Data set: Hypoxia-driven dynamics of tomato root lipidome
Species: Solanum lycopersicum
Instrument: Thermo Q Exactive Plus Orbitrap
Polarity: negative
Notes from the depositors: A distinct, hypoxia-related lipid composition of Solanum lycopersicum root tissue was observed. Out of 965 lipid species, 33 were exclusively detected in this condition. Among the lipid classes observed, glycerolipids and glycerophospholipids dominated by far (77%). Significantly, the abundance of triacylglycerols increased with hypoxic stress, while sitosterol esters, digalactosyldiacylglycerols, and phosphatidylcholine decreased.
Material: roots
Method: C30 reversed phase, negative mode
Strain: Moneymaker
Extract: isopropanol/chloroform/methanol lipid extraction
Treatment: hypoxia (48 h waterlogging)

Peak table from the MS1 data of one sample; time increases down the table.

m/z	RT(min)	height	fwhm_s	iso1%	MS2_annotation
738.5079	12.19	1.5e7	16	45	PE 36:4, C41H74NO8P [M-H]-
712.4922	12.24	5.2e6	9	42	PE 34:3, C39H72NO8P [M-H]-
745.5023	12.24	4.4e6	7	43	PG 34:2, C40H75O10P [M-H]-
405.3372	12.31	9.0e5	12	28
112.9841	12.36	1.3e7	4	2
840.5758	12.37	1.0e6	8	53
814.5603	12.41	2.7e6	9	49	PC 35:3, C43H80NO8P [M+HCOO]-
848.5373	12.42	1.7e6	8	-
847.5337	12.44	3.5e6	8	-	PI 35:2, C44H81O13P [M-H]-
700.4922	12.47	8.9e5	16	42	PE 33:2, C38H72NO8P [M-H]-
116.9271	12.47	1.9e6	17	-
112.9841	12.64	2.1e7	25	2
158.9743	12.64	8.9e6	20	3
115.9193	12.64	5.9e6	29	-
144.9222	12.64	4.3e6	30	1
116.9271	12.64	3.1e6	13	-
132.9221	12.64	1.9e6	31	-
100.9321	12.64	1.2e6	28	-
159.9745	12.64	1.0e6	19	9
116.9195	12.64	6.9e5	6	8
740.5463	12.66	1.7e6	8	43
116.9271	12.72	2.8e6	4	-
726.5080	12.77	1.3e6	16	44	C40H74NO8P [M-H]-
112.9841	12.97	6.6e6	4	-
759.5181	12.97	1.3e6	18	40	PG 35:2, C41H77O10P [M-H]-
802.5603	12.97	1.5e7	14	48
112.9841	13.04	6.9e6	2	-
823.5575	13.05	9.8e5	13	52
961.6101	13.09	8.7e5	8	54
116.9271	13.09	8.1e5	4	-
112.9841	13.11	9.1e6	3	3
132.9221	13.11	6.3e5	12	-
828.5758	13.19	5.2e6	10	51
575.5383	13.22	7.5e6	8	37
643.5258	13.22	2.0e6	13	38
116.9271	13.22	1.0e6	4	-
835.5341	13.22	7.6e5	8	48	PI 34:1, C43H81O13P [M-H]-
689.5160	13.25	6.4e5	8	53
112.9841	13.29	1.6e7	17	2
671.4657	13.29	1.1e6	15	43	PA 34:2, C37H69O8P [M-H]-
116.9271	13.30	1.4e6	7	-
132.9221	13.31	9.9e5	31	-
116.9271	13.45	1.4e6	15	-
721.5023	13.53	1.1e6	7	40	PG 32:0, C38H75O10P [M-H]-
714.5079	13.56	2.0e7	15	43	PE 34:2, C39H74NO8P [M-H]-
112.9841	13.65	1.1e7	15	2
740.5236	13.71	2.6e6	11	46	PE 36:3, C41H76NO8P [M-H]-
816.5759	13.72	5.6e6	11	48	PC 35:2, C43H82NO8P [M+HCOO]-
828.5760	13.80	6.3e5	14	49
842.5914	13.91	8.4e5	12	50
116.9271	13.93	1.9e6	11	-
709.5518	13.97	1.2e6	8	42
443.3529	13.99	8.1e5	10	33
116.9271	14.04	2.2e6	9	-
112.9841	14.08	2.0e7	59	2
132.9221	14.08	1.5e6	43	-
100.9321	14.08	8.9e5	25	-
159.9745	14.08	6.9e5	41	-
728.5235	14.24	6.6e6	14	44	PE 35:2, C40H76NO8P [M-H]-
116.9271	14.33	1.9e6	26	-
740.5237	14.33	1.1e6	7	42	PE 36:3, C41H76NO8P [M-H]-
100.9321	14.33	6.9e5	17	-
411.3843	14.45	9.9e5	10	27
804.5759	14.54	3.9e6	13	47
187.0967	14.63	1.6e6	4	9
145.0494	14.63	1.3e6	4	7
131.0336	14.63	9.2e5	4	-
173.0809	14.63	9.1e5	4	7
117.0179	14.63	6.9e5	4	-
159.0651	14.63	6.6e5	4	-
132.9221	14.68	8.5e5	4	-
587.4680	14.68	8.1e5	14	43
830.5917	14.74	3.3e6	14	49	PC 36:2, C44H84NO8P [M+HCOO]-
435.3750	14.74	6.7e5	15	12
433.3685	14.75	1.4e7	15	-	C28H49O3-
434.3718	14.77	4.3e6	14	-
547.3615	14.82	1.6e6	18	30
100.9321	14.85	8.6e5	7	-
144.9222	14.91	4.0e6	12	-
132.9221	14.91	1.8e6	13	-
115.9193	14.92	5.2e6	12	-
116.9271	14.96	2.8e6	13	0
100.9321	14.96	1.1e6	8	-
212.9102	14.96	6.7e5	10	-
716.5237	15.10	2.3e6	14	44	PE 34:1, C39H76NO8P [M-H]-
742.5395	15.10	9.9e5	24	46
830.5917	15.14	2.9e6	14	51	PC 36:2, C44H84NO8P [M+HCOO]-
818.5919	15.31	1.4e6	12	52
116.9195	15.48	6.5e5	8	-
100.9321	15.52	1.2e6	21	-
742.5393	15.72	4.3e6	11	45
100.9321	15.82	1.3e6	12	-
116.9195	15.85	6.8e5	22	-
730.5394	15.89	1.1e6	10	44	PE 35:1, C40H78NO8P [M-H]-
100.9321	15.98	1.4e6	5	-
100.9321	16.10	1.4e6	8	-
100.9321	16.17	1.5e6	5	-
116.9195	16.18	8.5e5	7	-
535.4156	16.24	7.3e5	11	39	C36H55O3-
116.9271	16.25	4.2e6	34	-
